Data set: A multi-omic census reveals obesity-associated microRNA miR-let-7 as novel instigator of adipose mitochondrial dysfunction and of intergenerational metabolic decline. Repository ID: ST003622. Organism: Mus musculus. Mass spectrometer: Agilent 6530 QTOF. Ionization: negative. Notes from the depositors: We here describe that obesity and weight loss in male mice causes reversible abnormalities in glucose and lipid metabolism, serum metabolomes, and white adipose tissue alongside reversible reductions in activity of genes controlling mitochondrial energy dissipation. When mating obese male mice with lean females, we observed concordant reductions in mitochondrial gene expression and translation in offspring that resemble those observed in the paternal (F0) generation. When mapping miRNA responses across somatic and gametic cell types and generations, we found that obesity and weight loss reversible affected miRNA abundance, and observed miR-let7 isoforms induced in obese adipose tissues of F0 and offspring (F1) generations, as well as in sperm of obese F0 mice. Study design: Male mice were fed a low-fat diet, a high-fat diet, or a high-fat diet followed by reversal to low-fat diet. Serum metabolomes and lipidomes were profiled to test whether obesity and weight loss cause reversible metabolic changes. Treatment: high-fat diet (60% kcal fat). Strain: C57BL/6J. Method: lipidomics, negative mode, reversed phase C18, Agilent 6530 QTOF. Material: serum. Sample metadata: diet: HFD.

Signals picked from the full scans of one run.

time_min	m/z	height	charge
9.82	192.961	1.3e3	-
9.83	138.023	1.5e3	-
9.83	422.998	1.2e3	-
9.83	379.089	1.1e3	-
9.84	374.996	3.0e3	-
9.84	219.013	1.5e3	-
9.84	337.236	1.2e3	-
9.84	212.102	1.2e3	-
9.85	605.010	1.5e3	-
9.85	423.134	1.3e3	-
9.85	239.001	1.3e3	-
9.85	303.006	1.1e3	-
9.86	471.031	1.1e3	-
9.87	155.004	2.7e3	-
9.87	1079.978	1.3e3	-
9.87	965.998	1.3e3	-
9.87	197.966	1.7e3	-
9.87	446.979	1.3e3	-
9.87	227.204	1.1e3	-
9.87	504.133	1.1e3	-
9.88	101.005	2.5e3	-
9.88	403.120	1.2e3	-
9.89	195.091	1.1e3	-
9.90	233.033	1.7e3	-
9.90	159.113	1.2e3	-
9.90	337.229	1.1e3	-
9.91	301.012	1.7e3	-
9.91	687.008	1.3e3	-
9.91	643.221	1.2e3	-
9.92	305.216	2.8e3	-
9.92	403.124	1.1e3	-
9.92	1176.781	1.5e3	1
9.92	529.023	1.2e3	-
9.92	378.101	1.1e3	-
9.93	684.982	1.6e3	-
9.93	299.147	1.4e3	-
9.93	282.975	1.3e3	-
9.93	146.976	1.2e3	-
9.94	367.001	1.5e3	-
9.94	455.104	1.1e3	-
9.95	221.001	1.8e3	-
9.96	365.032	2.0e3	-
9.96	226.000	1.4e3	-
9.96	239.000	1.3e3	-
9.96	383.176	1.5e3	-
9.96	240.099	1.3e3	-
9.96	430.158	1.1e3	-
9.97	321.002	2.8e3	-
9.97	265.152	2.4e3	-
9.98	159.080	2.0e3	-
9.98	489.284	1.3e3	-
9.98	195.085	1.3e3	-
9.98	465.016	1.1e3	-
9.99	724.999	1.4e3	-
9.99	581.025	1.1e3	-
10.00	113.074	2.9e3	-
10.01	780.743	1.1e3	1
10.01	202.035	1.5e3	-
10.02	225.021	1.8e3	-
10.03	234.979	1.3e3	-
10.04	1020.887	2.1e3	1
10.04	337.234	1.5e3	-
10.04	356.968	1.4e3	-
10.04	757.025	1.3e3	-
10.04	469.206	1.1e3	-
10.05	365.033	1.9e3	-
10.05	240.099	1.3e3	-
10.05	325.187	1.1e3	-
10.06	288.015	1.8e3	-
10.06	337.230	1.3e3	-
10.06	401.139	1.3e3	-
10.06	182.993	1.2e3	-
10.06	303.001	1.1e3	-
10.08	240.983	1.7e3	-
10.08	520.962	1.5e3	-
10.08	1080.927	1.3e3	-
10.08	745.003	1.1e3	-
10.09	309.173	1.9e3	-
10.09	523.004	1.7e3	-
10.10	195.085	1.2e3	-
10.11	447.032	2.2e3	-
10.11	159.114	1.2e3	-
10.11	282.978	1.2e3	-
10.11	605.006	1.8e3	-
10.11	301.013	1.5e3	-
10.11	401.134	1.2e3	-
10.14	341.114	2.2e3	-
10.14	365.036	2.1e3	-
10.14	288.018	1.9e3	-
10.14	340.128	1.8e3	-
10.14	499.037	1.4e3	-
10.15	389.030	1.6e3	-
10.15	160.062	1.1e3	-
10.16	1046.908	1.3e3	1
10.17	101.007	2.6e3	-
10.17	151.001	1.5e3	-
10.17	337.227	1.1e3	-
10.18	687.001	1.2e3	-
10.18	471.027	1.2e3	-
10.19	783.023	1.5e3	-
10.19	146.972	1.5e3	-
10.19	478.992	1.5e3	-
10.19	284.993	1.4e3	-
10.19	307.026	1.3e3	-
10.19	274.966	1.2e3	-
10.19	285.029	1.1e3	-
10.20	403.122	1.3e3	-
10.21	794.759	1.6e3	-
10.21	511.019	1.3e3	-
10.21	403.125	1.3e3	-
10.21	155.034	1.6e3	-
10.21	242.070	1.2e3	-
10.21	499.172	1.2e3	-
10.22	449.001	2.5e3	-
10.24	838.784	1.4e3	-
10.24	146.976	1.1e3	-
10.25	202.037	1.4e3	-
10.25	142.120	1.2e3	-
10.25	365.032	2.5e3	-
10.25	390.006	1.4e3	-
10.25	303.004	1.2e3	-
10.25	581.031	1.1e3	-
10.26	203.031	1.7e3	-
10.26	284.270	1.4e3	-
10.26	504.133	1.2e3	-
10.26	553.029	1.1e3	-
10.26	675.020	1.1e3	-
10.28	155.005	2.6e3	-
10.28	983.003	1.7e3	-
10.28	234.980	1.1e3	-
10.28	422.997	1.1e3	-
10.29	441.001	2.1e3	-
10.29	225.024	1.7e3	-
10.29	520.970	1.5e3	-
10.29	520.911	1.2e3	-
10.29	745.010	1.1e3	-
10.30	151.002	1.4e3	-
10.30	423.133	1.4e3	-
10.30	467.307	1.2e3	-
10.31	155.033	1.8e3	-
10.31	181.073	1.2e3	-
10.31	656.893	1.1e3	-
10.32	217.126	2.6e3	-
10.32	301.013	1.6e3	-
10.32	711.019	1.1e3	-
10.33	1037.006	1.4e3	-
10.34	239.000	1.3e3	-
10.34	142.118	1.2e3	-
10.34	139.009	1.1e3	-
10.35	159.080	2.0e3	-
10.35	225.999	1.4e3	-
10.35	397.228	1.2e3	-
10.35	379.091	1.2e3	-
10.35	221.003	1.5e3	-
10.35	471.029	1.4e3	-
10.35	202.034	1.4e3	-
10.35	489.288	1.2e3	-
10.35	308.000	1.1e3	-
10.36	487.306	1.3e3	-
10.36	269.247	1.3e3	-
10.36	146.974	1.2e3	-
10.36	396.989	1.1e3	-
10.38	241.218	1.2e3	-
10.38	169.067	1.1e3	-
10.39	520.970	1.7e3	-
10.39	382.138	1.2e3	-
10.40	299.148	1.4e3	-
10.40	472.009	1.2e3	-
10.40	240.100	1.6e3	-
10.40	745.007	1.3e3	-
10.41	340.125	1.5e3	-
10.41	299.191	1.1e3	-
10.42	155.030	1.6e3	-
10.43	288.019	2.0e3	-
10.43	813.014	1.1e3	-
10.44	656.887	1.3e3	-
10.44	663.024	1.2e3	-
10.44	1035.254	1.1e3	-
10.45	1048.919	1.9e3	1
10.45	221.001	1.5e3	-
10.45	1108.942	1.3e3	1
10.45	374.027	1.2e3	-
10.45	192.963	1.2e3	-
10.45	383.015	1.2e3	-
10.45	401.141	1.1e3	-
10.45	156.031	1.1e3	-
10.45	367.007	1.5e3	-
10.45	225.999	1.3e3	-
10.45	102.934	1.2e3	-
10.46	253.035	2.0e3	-
10.46	307.032	1.6e3	-
10.46	171.103	1.2e3	-
10.47	531.006	2.0e3	-
10.47	203.029	1.6e3	-
10.47	390.005	1.5e3	-
10.47	202.038	1.4e3	-
10.47	792.860	1.2e3	-
10.47	1111.930	1.1e3	-
10.48	113.074	2.8e3	-
10.48	225.025	1.8e3	-
10.49	359.000	2.7e3	-
10.49	906.860	1.3e3	-
10.49	553.030	1.2e3	-
10.50	321.004	3.0e3	-
10.50	684.980	1.6e3	-
10.50	725.000	1.3e3	-
10.50	142.119	1.2e3	-
10.50	441.005	1.7e3	-
10.50	299.148	1.5e3	-
10.50	489.287	1.4e3	-
10.51	520.969	1.8e3	-
10.51	130.948	1.5e3	-
10.51	221.004	1.4e3	-
10.52	195.088	1.2e3	-
10.53	311.171	1.5e3	-
10.54	356.970	1.5e3	-
10.54	422.134	3.2e3	-
10.54	253.038	1.9e3	-
10.54	146.973	1.3e3	-
10.55	240.982	1.7e3	-
10.56	217.126	2.6e3	-
10.57	364.980	1.7e3	-
10.57	423.136	1.3e3	-
10.58	113.991	1.4e3	-
10.58	352.215	1.4e3	-
10.59	277.187	1.9e3	-
10.59	283.035	3.2e3	-
10.59	560.994	1.6e3	-
10.59	472.010	1.3e3	-
10.59	403.122	1.3e3	-
10.59	611.026	1.2e3	-
10.59	422.998	1.1e3	-
10.60	155.031	1.5e3	-
10.61	381.234	1.1e3	-
10.61	102.938	1.1e3	-
10.62	240.100	1.8e3	-
10.63	777.616	1.1e3	-
10.64	365.034	2.2e3	-
10.64	822.787	1.4e3	1
10.64	792.863	1.4e3	-
10.64	656.895	1.1e3	-
10.65	101.006	2.6e3	-
10.65	389.032	1.9e3	-
10.65	367.004	1.4e3	-
10.65	303.004	1.2e3	-
10.66	520.971	1.7e3	-
10.66	151.002	1.5e3	-
10.66	340.127	1.4e3	-
10.66	297.244	1.1e3	-
10.66	182.992	1.1e3	-
10.67	776.616	2.3e3	-
10.67	146.973	1.3e3	-
10.67	471.032	1.3e3	-
10.67	401.135	1.1e3	-
10.68	155.008	2.5e3	-
10.68	920.865	1.8e3	1
10.68	195.086	1.2e3	-
10.69	403.007	3.0e3	-
10.69	277.184	1.9e3	-
10.69	101.021	1.7e3	-
10.69	403.119	1.4e3	-
10.69	454.117	1.4e3	-
10.69	192.964	1.1e3	-
10.70	202.037	1.3e3	-
10.70	308.004	1.3e3	-
10.71	356.968	1.6e3	-
10.71	465.019	1.4e3	-
10.71	403.122	1.3e3	-
10.71	381.228	1.2e3	-
10.71	551.220	1.1e3	-
10.72	401.140	1.3e3	-
10.72	611.012	1.2e3	-
10.73	447.031	2.3e3	-
10.73	467.306	1.2e3	-
10.73	303.001	1.2e3	-
10.73	169.063	1.1e3	-
10.73	171.103	1.1e3	-
10.74	381.172	1.2e3	-
10.75	523.005	1.6e3	-
10.75	311.171	1.6e3	-
10.75	859.010	1.2e3	-
10.76	101.002	2.5e3	-
10.76	520.971	1.5e3	-
10.76	387.240	1.4e3	-
10.76	382.135	1.2e3	-
10.77	155.003	3.3e3	-
10.77	687.006	1.5e3	-
10.77	269.249	1.2e3	-
10.78	827.002	1.3e3	-
10.78	663.024	1.2e3	-
10.79	233.032	1.2e3	-
10.80	467.304	1.4e3	-
10.81	197.967	1.4e3	-
10.81	337.230	1.4e3	-
10.81	139.008	1.1e3	-
10.82	113.074	2.7e3	-
10.82	225.027	1.8e3	-
10.82	966.850	1.5e3	1
10.82	489.290	1.3e3	-
10.83	269.092	3.1e3	-
10.83	454.123	1.1e3	-
10.83	256.238	1.7e3	-
10.83	181.073	1.4e3	-
10.83	375.180	1.4e3	-
10.83	967.850	1.3e3	-
10.83	352.213	1.2e3	-
10.84	155.005	2.6e3	-
10.84	401.136	1.3e3	-
10.85	421.161	1.9e3	-
10.85	307.030	1.9e3	-
10.85	102.935	1.1e3	-
10.85	934.880	1.1e3	-
10.86	478.993	1.6e3	-
10.86	102.938	1.1e3	-
10.87	520.966	1.6e3	-
10.87	961.033	1.3e3	-
10.87	493.023	1.1e3	-
10.88	240.982	1.4e3	-
10.88	554.011	1.2e3	-
10.88	192.963	1.2e3	-
10.88	961.015	1.2e3	-
10.88	464.135	1.1e3	-
10.89	848.985	1.3e3	-
10.89	657.022	1.1e3	-
10.90	225.023	2.0e3	-
10.90	138.024	1.3e3	-
10.91	155.008	2.8e3	-
10.91	605.005	1.7e3	-
10.91	301.011	1.6e3	-
10.91	308.002	1.3e3	-
10.91	732.996	1.2e3	-
10.91	693.016	1.2e3	-
10.92	745.001	1.4e3	-
10.92	396.988	1.2e3	-
10.93	159.080	2.2e3	-
10.93	449.006	2.2e3	-
10.93	197.965	1.3e3	-
10.93	523.006	1.7e3	-
10.94	403.127	1.5e3	-
10.94	297.245	1.2e3	-
10.94	383.016	1.1e3	-
10.95	724.998	1.5e3	-
10.95	363.141	1.1e3	-
10.95	373.207	1.1e3	-
10.96	98.943	1.7e3	-
10.96	325.187	1.5e3	-
10.96	301.015	1.3e3	-
10.96	855.000	1.2e3	-
10.96	839.025	1.1e3	-
10.97	234.979	1.1e3	-
10.98	311.171	1.9e3	-
10.98	282.979	1.6e3	-
10.98	523.002	1.6e3	-
10.98	233.033	1.5e3	-
10.98	274.966	1.2e3	-
10.98	520.911	1.1e3	-
10.98	642.997	1.7e3	-
10.98	531.001	1.6e3	-
10.98	303.003	1.4e3	-
10.98	363.251	1.1e3	-
11.00	961.037	1.4e3	-
11.00	465.017	1.2e3	-
11.01	219.012	1.6e3	-
11.01	239.002	1.5e3	-
11.01	717.023	1.1e3	-
11.02	554.012	1.1e3	-
11.02	909.000	1.1e3	-
11.03	299.146	1.5e3	-
11.03	423.134	1.4e3	-
11.03	635.027	1.3e3	-
11.03	553.025	1.2e3	-
11.03	269.248	1.2e3	-
11.03	179.063	1.1e3	-
11.03	704.008	1.1e3	-
11.03	102.935	1.1e3	-
11.03	221.002	1.8e3	-
11.03	401.137	1.7e3	-
11.03	948.901	1.4e3	-
11.03	663.025	1.3e3	-
11.03	146.974	1.1e3	-
11.03	151.000	1.1e3	-
11.04	253.035	2.1e3	-
11.04	745.010	1.2e3	-
11.05	155.004	3.1e3	-
11.05	155.032	1.8e3	-
11.05	529.038	1.3e3	-
11.05	381.231	1.2e3	-
11.07	179.059	1.7e3	-
11.07	611.026	1.4e3	-
11.07	379.089	1.2e3	-
11.07	717.030	1.2e3	-
11.08	358.999	2.2e3	-
11.08	447.025	2.1e3	-
11.08	156.030	1.2e3	-
11.08	365.265	1.2e3	-
11.09	297.152	1.5e3	-
11.09	611.009	1.3e3	-
11.09	195.088	1.2e3	-
11.09	635.035	1.1e3	-
11.10	309.177	3.2e3	-
